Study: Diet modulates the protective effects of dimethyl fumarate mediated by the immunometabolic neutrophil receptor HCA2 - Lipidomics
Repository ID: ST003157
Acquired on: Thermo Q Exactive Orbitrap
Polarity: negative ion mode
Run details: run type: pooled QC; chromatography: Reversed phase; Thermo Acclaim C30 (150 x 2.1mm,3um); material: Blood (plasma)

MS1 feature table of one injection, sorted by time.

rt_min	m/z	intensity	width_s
7.72	2007.002	5.3e4	11
7.72	1340.485	5.2e4	9
7.72	922.485	5.0e4	12
7.72	1408.473	4.5e4	9
7.72	745.503	4.3e4	10
7.75	1258.484	3.8e5	12
7.75	976.507	2.2e5	12
7.75	840.532	2.0e5	14
7.75	1656.121	2.0e5	9
7.75	1724.110	2.0e5	9
7.75	1792.096	2.0e5	10
7.75	1326.472	1.9e5	15
7.75	796.514	1.9e5	11
7.75	846.556	1.8e5	8
7.75	1000.551	1.6e5	10
7.75	1044.493	1.6e5	14
7.75	1810.067	1.6e5	12
7.75	1394.460	1.5e5	10
7.75	908.518	1.4e5	14
7.75	1180.468	1.3e5	14
7.75	1132.464	1.3e5	16
7.75	1136.526	1.3e5	12
7.75	1860.080	1.2e5	9
7.75	1112.481	1.1e5	15
7.75	1071.511	1.1e5	11
7.75	932.564	1.0e5	12
7.75	1928.070	9.9e4	12
7.75	1200.451	9.8e4	10
7.75	1204.516	9.2e4	14
7.75	996.485	9.1e4	14
7.75	1268.436	8.3e4	18
7.75	1003.524	7.8e4	15
7.75	935.539	7.7e4	12
7.75	1202.453	7.6e4	15
7.75	1648.079	6.4e4	19
7.75	1316.441	6.2e4	16
7.75	1207.486	5.9e4	10
7.75	1938.008	5.6e4	16
7.75	1154.499	5.4e4	16
7.75	1184.480	5.0e4	14
7.75	1853.045	4.3e4	10
7.75	1548.404	3.2e4	14
7.79	864.575	1.5e5	16
7.79	1064.481	1.4e5	15
7.79	1448.826	9.2e4	8
7.79	769.545	8.0e4	24
7.79	770.539	7.5e4	8
7.79	1336.421	6.6e4	12
7.79	686.477	5.9e4	8
7.79	2149.991	5.0e4	10
7.79	1014.464	4.8e4	8
7.79	1218.424	4.1e4	16
7.79	747.565	3.9e4	16
7.82	862.562	1.6e5	14
7.82	808.550	6.7e4	10
7.82	838.558	4.8e4	28
7.82	1698.095	4.5e4	10
7.86	1663.081	1.8e5	10
7.86	1731.068	1.5e5	10
7.86	957.445	1.5e5	8
7.86	1799.055	1.5e5	12
7.86	1025.432	1.3e5	8
7.86	1613.061	1.2e5	10
7.86	939.522	1.2e5	10
7.86	1867.041	1.1e5	18
7.86	1093.417	1.1e5	8
7.86	831.548	1.1e5	10
7.86	1211.471	1.1e5	8
7.86	1078.466	1.0e5	13
7.86	1885.018	9.3e4	10
7.86	1935.029	9.3e4	10
7.86	1954.005	8.6e4	18
7.86	2003.012	8.0e4	18
7.86	987.479	6.0e4	12
7.86	2156.974	5.8e4	10
7.86	1347.444	5.7e4	10
7.86	2021.001	5.6e4	22
7.88	1265.441	3.7e5	12
7.88	915.478	3.0e5	10
7.88	703.540	2.6e5	10
7.88	1738.024	2.3e5	8
7.88	1333.429	2.1e5	10
7.88	983.466	2.0e5	12
7.88	1716.045	1.9e5	8
7.88	1028.508	1.8e5	14
7.88	1051.453	1.8e5	12
7.88	942.498	1.6e5	13
7.88	1143.484	1.5e5	10
7.88	1007.511	1.4e5	8
7.88	1682.052	1.4e5	8
7.88	1075.499	1.3e5	12
7.88	1750.038	1.2e5	10
7.88	1817.029	1.2e5	8
7.88	1401.417	1.2e5	8
7.88	1941.989	1.1e5	10
7.88	1808.017	1.1e5	8
7.88	1469.405	1.1e5	10
7.88	1119.436	1.1e5	15
7.88	2010.969	1.0e5	8
7.88	1187.425	9.4e4	10
7.88	602.482	9.4e4	14
7.88	1943.988	9.3e4	10
7.88	1279.457	8.6e4	12
7.88	378.153	8.3e4	18
7.88	1267.438	8.2e4	20
7.88	1077.456	6.4e4	11
7.88	1097.495	4.8e4	12
7.92	1146.455	7.9e4	11
7.92	771.518	6.7e4	16
7.92	2091.986	4.9e4	20
7.92	1109.473	4.8e4	17
7.96	1639.079	3.3e5	11
7.96	1707.066	2.9e5	10
7.96	1775.050	2.7e5	11
7.96	1302.472	2.0e5	20
7.96	1843.038	1.9e5	16
7.96	712.493	1.4e5	10
7.96	1911.026	1.4e5	10
7.96	1180.515	1.3e5	15
7.96	1109.693	1.2e5	10
7.96	847.597	1.2e5	15
7.96	1979.012	1.2e5	11
7.96	1582.104	1.1e5	12
7.96	1632.117	1.1e5	16
7.96	1700.113	1.1e5	15
7.96	1650.094	1.1e5	12
7.96	1063.690	1.0e5	10
7.96	954.506	1.0e5	15
7.96	2046.995	8.6e4	12
7.96	1160.480	8.5e4	15
7.96	2073.006	8.3e4	26
7.96	1766.044	7.2e4	10
7.96	1248.504	7.0e4	20
7.96	1996.998	7.0e4	12
7.96	429.151	4.8e4	32
7.96	558.461	4.5e4	25
7.98	1812.081	3.3e5	10
7.98	1155.484	3.0e5	12
7.98	1665.094	2.8e5	12
7.98	816.532	2.8e5	12
7.98	840.577	2.6e5	15
7.98	1733.080	2.5e5	10
7.98	1880.067	2.4e5	12
7.98	1801.065	2.2e5	12
7.98	1869.050	1.7e5	16
7.98	843.551	1.6e5	12
7.98	908.564	1.5e5	12
7.98	1937.036	1.5e5	12
7.98	1948.054	1.5e5	17
7.98	1044.540	1.4e5	15
7.98	976.551	1.4e5	12
7.98	1291.458	1.3e5	15
7.98	1719.080	1.2e5	12
7.98	1089.491	1.2e5	23
7.98	2005.022	1.2e5	20
7.98	2016.043	1.2e5	8
7.98	1047.514	1.2e5	15
7.98	870.587	1.2e5	12
7.98	1092.494	1.2e5	12
7.98	1112.528	1.1e5	15
7.98	1768.095	1.1e5	16
7.98	1090.481	9.9e4	19
7.98	1024.505	9.6e4	12
7.98	1115.496	9.5e4	15
7.98	1359.445	9.3e4	13
7.98	2084.025	8.7e4	10
7.98	2209.982	8.5e4	12
7.98	2114.982	8.2e4	10
7.98	2075.009	7.2e4	10
7.98	2141.989	6.5e4	31
7.98	1228.467	6.4e4	13
7.98	1183.486	5.9e4	15
7.98	1316.489	5.4e4	20
7.98	2220.979	5.0e4	20
7.98	956.518	4.7e4	10
8.04	1234.485	3.4e5	19
8.04	1223.471	1.5e5	15
8.04	1370.460	1.4e5	19
8.04	1751.044	1.2e5	21
8.04	752.523	1.2e5	11
8.04	968.564	1.1e5	13
8.04	979.525	1.1e5	15
8.04	880.534	9.7e4	13
8.04	1786.068	9.3e4	12
8.04	941.493	9.2e4	13
8.04	1022.490	9.1e4	17
8.04	830.497	8.6e4	13
8.04	1956.016	8.2e4	17
8.04	1009.481	7.9e4	15
8.04	1438.448	7.5e4	22
8.04	948.520	7.1e4	11
8.04	2080.965	6.9e4	16
8.04	2023.002	6.0e4	18
8.04	1427.432	5.3e4	13
8.09	1037.483	3.6e5	13
8.09	716.569	3.3e5	10
8.09	1105.470	2.7e5	13
8.09	1173.457	1.8e5	13
8.09	1615.077	1.6e5	15
8.09	1241.443	1.2e5	10
